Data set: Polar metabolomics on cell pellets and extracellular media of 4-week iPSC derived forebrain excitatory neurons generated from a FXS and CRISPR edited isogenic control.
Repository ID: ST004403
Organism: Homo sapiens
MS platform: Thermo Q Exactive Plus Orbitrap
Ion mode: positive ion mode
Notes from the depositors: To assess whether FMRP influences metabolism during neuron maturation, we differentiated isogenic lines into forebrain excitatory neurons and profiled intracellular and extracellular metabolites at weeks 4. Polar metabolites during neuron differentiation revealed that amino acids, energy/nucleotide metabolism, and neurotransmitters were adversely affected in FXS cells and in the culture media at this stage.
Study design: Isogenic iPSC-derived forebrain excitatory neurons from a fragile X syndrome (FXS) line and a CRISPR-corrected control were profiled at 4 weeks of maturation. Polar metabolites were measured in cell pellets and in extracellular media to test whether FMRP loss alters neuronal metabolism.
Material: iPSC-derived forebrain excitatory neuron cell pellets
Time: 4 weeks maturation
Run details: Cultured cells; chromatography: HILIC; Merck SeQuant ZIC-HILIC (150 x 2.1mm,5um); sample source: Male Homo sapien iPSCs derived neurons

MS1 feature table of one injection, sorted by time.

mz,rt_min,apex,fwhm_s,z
251.201,2.19,1.8e5,13,-
218.154,2.19,1.7e5,9,-
124.084,2.19,1.6e5,18,-
241.143,2.19,1.6e5,20,-
161.129,2.21,7.3e5,11,-
95.086,2.21,6.6e5,18,-
320.207,2.21,5.4e5,14,-
261.110,2.21,4.7e5,14,-
267.159,2.21,4.1e5,16,-
279.093,2.21,3.8e5,13,-
167.107,2.21,3.7e5,24,-
213.149,2.21,3.5e5,13,-
336.202,2.21,3.5e5,18,-
109.065,2.21,3.1e5,17,-
131.070,2.21,2.2e5,23,-
310.147,2.21,2.1e5,14,-
151.112,2.21,2.1e5,18,-
169.086,2.23,5.3e5,17,-
115.076,2.23,5.3e5,21,-
155.107,2.23,4.3e5,27,-
183.102,2.23,4.2e5,26,-
416.285,2.23,3.9e5,10,-
101.060,2.23,3.9e5,20,-
306.191,2.23,3.5e5,11,-
251.185,2.23,3.4e5,11,-
386.275,2.23,3.3e5,11,-
117.103,2.23,2.9e5,16,-
252.105,2.23,2.9e5,13,-
197.117,2.23,2.0e5,13,-
278.160,2.23,1.8e5,7,-
229.199,2.23,1.8e5,16,-
207.138,2.23,1.8e5,10,-
494.324,2.26,4.9e5,10,-
352.233,2.26,4.5e5,13,-
364.233,2.26,2.8e5,20,-
290.160,2.26,2.7e5,9,-
814.687,2.26,2.4e5,28,-
460.312,2.26,2.2e5,10,-
334.238,2.28,5.0e5,10,-
159.117,2.28,3.9e5,14,-
230.248,2.28,2.0e5,9,-
147.081,2.28,2.0e5,24,-
372.319,2.28,1.4e5,186,-
234.149,2.28,1.2e5,9,-
220.133,2.31,2.7e5,16,-
171.186,2.31,2.6e5,26,-
468.308,2.31,2.0e5,9,-
145.101,2.31,2.0e5,10,-
180.102,2.31,2.0e5,14,-
402.270,2.31,2.0e5,7,-
219.174,2.31,2.0e5,11,-
360.202,2.31,1.9e5,6,-
311.206,2.31,1.6e5,14,-
177.112,2.33,6.8e5,20,-
86.061,2.33,5.0e5,130,-
358.243,2.33,4.3e5,10,-
432.280,2.33,2.6e5,7,-
476.307,2.33,1.9e5,9,-
198.185,2.33,1.5e5,9,-
174.113,2.35,6.2e5,13,-
314.217,2.35,4.6e5,10,-
343.296,2.35,2.9e5,9,-
417.154,2.35,2.6e5,6,-
289.249,2.35,2.3e5,6,-
166.123,2.35,9.4e4,13,-
388.254,2.38,3.5e5,9,-
297.191,2.38,2.7e5,9,-
182.058,2.38,2.6e5,11,-
206.058,2.38,2.4e5,11,-
462.212,2.38,2.3e5,16,-
121.086,2.38,2.0e5,13,-
434.181,2.38,1.8e5,6,-
216.196,2.38,1.5e5,14,-
105.045,2.38,1.4e5,83,-
391.284,2.38,1.2e5,135,-
344.228,2.40,4.5e5,9,-
96.056,2.40,1.3e5,110,-
245.186,2.40,1.2e5,6,-
313.176,2.40,1.1e5,13,-
219.113,2.42,4.7e5,13,-
186.113,2.42,4.2e5,17,-
202.086,2.42,3.6e5,13,-
212.165,2.42,3.2e5,9,-
238.090,2.42,2.4e5,13,-
453.344,2.42,2.2e5,6,-
230.175,2.42,1.6e5,9,-
147.113,2.42,1.4e5,13,-
257.150,2.42,1.2e5,13,-
212.128,2.42,1.1e5,11,-
154.123,2.42,7.8e4,40,-
239.139,2.45,6.8e5,10,1
300.202,2.45,6.7e5,7,-
149.096,2.45,6.2e5,11,-
526.222,2.45,6.1e5,6,-
283.175,2.45,5.3e5,7,-
488.154,2.45,4.8e5,6,-
339.130,2.45,4.5e5,7,-
131.086,2.45,3.8e5,17,-
544.233,2.45,3.6e5,6,-
556.233,2.45,3.4e5,4,-
196.097,2.45,3.0e5,10,-
100.051,2.45,3.0e5,158,-
198.149,2.45,2.9e5,4,-
200.128,2.45,2.9e5,10,-
588.259,2.45,2.8e5,6,-
524.206,2.45,2.8e5,6,-
221.170,2.45,2.6e5,10,-
142.086,2.45,2.6e5,26,-
402.213,2.45,2.0e5,6,-
340.259,2.45,2.0e5,7,-
193.134,2.45,1.6e5,130,-
154.086,2.45,1.5e5,14,-
218.139,2.45,1.3e5,9,-
201.113,2.45,1.2e5,6,-
265.155,2.45,1.2e5,6,-
128.107,2.45,1.1e5,42,-
199.097,2.45,1.1e5,20,-
168.066,2.45,1.0e5,10,-
216.124,2.45,1.0e5,29,-
207.124,2.45,9.9e4,23,-
142.159,2.45,9.5e4,36,-
152.107,2.45,9.5e4,30,-
268.177,2.45,8.3e4,17,-
183.078,2.45,8.0e4,136,-
192.160,2.47,6.8e5,10,-
200.092,2.47,4.2e5,7,-
285.133,2.47,3.7e5,10,-
361.112,2.47,3.5e5,7,-
256.176,2.47,3.5e5,6,-
158.118,2.47,2.8e5,11,-
194.081,2.47,2.7e5,7,-
179.093,2.47,2.3e5,225,-
229.155,2.47,2.1e5,6,-
172.097,2.47,2.1e5,13,-
198.113,2.47,2.0e5,26,-
166.086,2.47,1.8e5,42,-
187.144,2.47,1.7e5,19,-
126.092,2.47,1.7e5,17,-
156.102,2.47,1.6e5,26,-
142.123,2.47,1.4e5,30,-
228.123,2.47,1.4e5,17,-
272.186,2.47,1.3e5,26,-
224.149,2.47,1.2e5,11,-
201.160,2.47,1.2e5,9,-
178.086,2.47,1.2e5,29,-
176.093,2.47,1.1e5,63,-
160.097,2.47,1.1e5,36,-
146.154,2.47,1.1e5,14,-
365.207,2.47,6.9e4,19,-
165.076,2.50,2.6e5,10,-
155.118,2.50,1.6e5,24,-
174.149,2.50,1.5e5,17,-
118.123,2.50,1.4e5,39,-
140.107,2.50,1.2e5,29,-
212.149,2.50,1.1e5,17,-
129.055,2.50,8.8e4,22,-
323.110,2.52,2.7e5,17,-
227.175,2.52,2.5e5,26,-
82.066,2.52,1.4e5,24,-
186.124,2.52,1.1e5,66,-
230.139,2.52,8.4e4,27,-
192.069,2.52,8.2e4,16,-
267.174,2.54,4.2e5,32,-
422.084,2.54,3.9e5,34,-
194.085,2.54,1.6e5,46,-
114.128,2.54,1.3e5,123,-
278.248,2.54,1.2e5,31,-
124.076,2.54,1.1e5,29,-
214.100,2.54,6.6e4,26,-
212.085,2.54,5.9e4,29,-
323.089,2.57,1.7e5,16,-
444.066,2.57,1.1e5,42,-
169.109,2.57,8.3e4,6,-
88.051,2.57,7.3e4,116,-
159.157,2.57,6.9e4,36,-
360.362,2.59,1.4e5,26,-
284.331,2.59,1.3e5,178,-
180.113,2.59,7.4e4,105,-
122.060,2.59,5.7e4,57,-
236.073,2.62,7.2e4,33,-
150.128,2.62,6.1e4,62,-
267.145,2.64,1.1e5,24,-
91.095,2.64,6.0e4,20,-
166.123,2.64,5.0e4,27,-
132.066,2.64,4.9e4,29,-
260.186,2.66,9.1e4,46,-
455.186,2.66,5.1e4,10,-
168.069,2.66,5.0e4,10,-
222.053,2.69,7.9e4,16,-
198.053,2.69,7.2e4,9,-
71.074,2.69,4.7e4,23,-
181.026,2.71,1.9e5,19,-
160.076,2.71,7.9e4,16,-
170.096,2.71,6.2e4,126,-
103.132,2.74,6.0e4,39,-
136.112,2.74,4.3e4,9,-
560.471,2.74,4.2e4,13,-
206.067,2.76,5.6e4,29,-
401.155,2.76,5.3e4,16,-
269.211,2.76,5.3e4,30,-
